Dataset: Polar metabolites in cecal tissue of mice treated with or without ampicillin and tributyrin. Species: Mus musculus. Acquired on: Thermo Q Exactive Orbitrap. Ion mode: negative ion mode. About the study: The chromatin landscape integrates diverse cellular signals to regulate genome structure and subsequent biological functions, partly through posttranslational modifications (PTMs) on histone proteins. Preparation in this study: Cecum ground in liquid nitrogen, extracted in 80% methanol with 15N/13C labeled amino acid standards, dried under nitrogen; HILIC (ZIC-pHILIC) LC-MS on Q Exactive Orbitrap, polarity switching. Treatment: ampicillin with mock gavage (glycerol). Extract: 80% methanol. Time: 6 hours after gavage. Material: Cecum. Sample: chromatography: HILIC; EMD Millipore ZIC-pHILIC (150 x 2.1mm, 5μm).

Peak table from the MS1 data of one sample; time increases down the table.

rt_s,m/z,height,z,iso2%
4,72.968,1.8e5,-,-
8,61.008,1.8e5,-,-
8,60.979,8.4e4,-,-
10,72.970,1.8e5,-,-
14,72.972,1.5e5,-,-
14,131.036,7.3e4,-,-
14,159.068,7.3e4,-,-
14,171.068,7.2e4,-,-
14,186.078,6.7e4,-,-
14,146.072,3.9e4,-,-
14,124.007,3.8e4,-,-
14,149.047,3.8e4,-,-
14,135.068,3.8e4,-,-
16,163.063,5.3e4,-,-
16,173.083,4.4e4,-,-
16,61.024,4.0e4,-,-
18,72.972,1.9e5,-,-
22,61.008,1.8e5,-,-
22,60.962,3.8e4,-,-
26,72.975,1.8e5,-,-
26,60.931,6.0e4,-,-
26,198.954,3.2e4,-,-
30,117.929,2.0e5,-,-
30,134.072,5.2e4,-,-
30,93.009,4.8e4,-,-
32,65.014,2.5e5,-,-
32,66.010,1.6e5,-,-
32,122.036,1.0e5,-,-
32,69.009,1.0e5,-,-
32,163.062,9.5e4,-,-
32,172.063,4.5e4,-,-
32,164.047,3.6e4,-,-
32,162.079,3.4e4,-,-
36,61.008,1.8e5,-,-
36,171.103,3.2e4,-,-
40,133.052,1.9e5,-,-
40,121.052,1.7e5,-,-
40,118.041,1.5e5,-,-
40,136.052,1.5e5,-,-
40,159.068,1.4e5,-,-
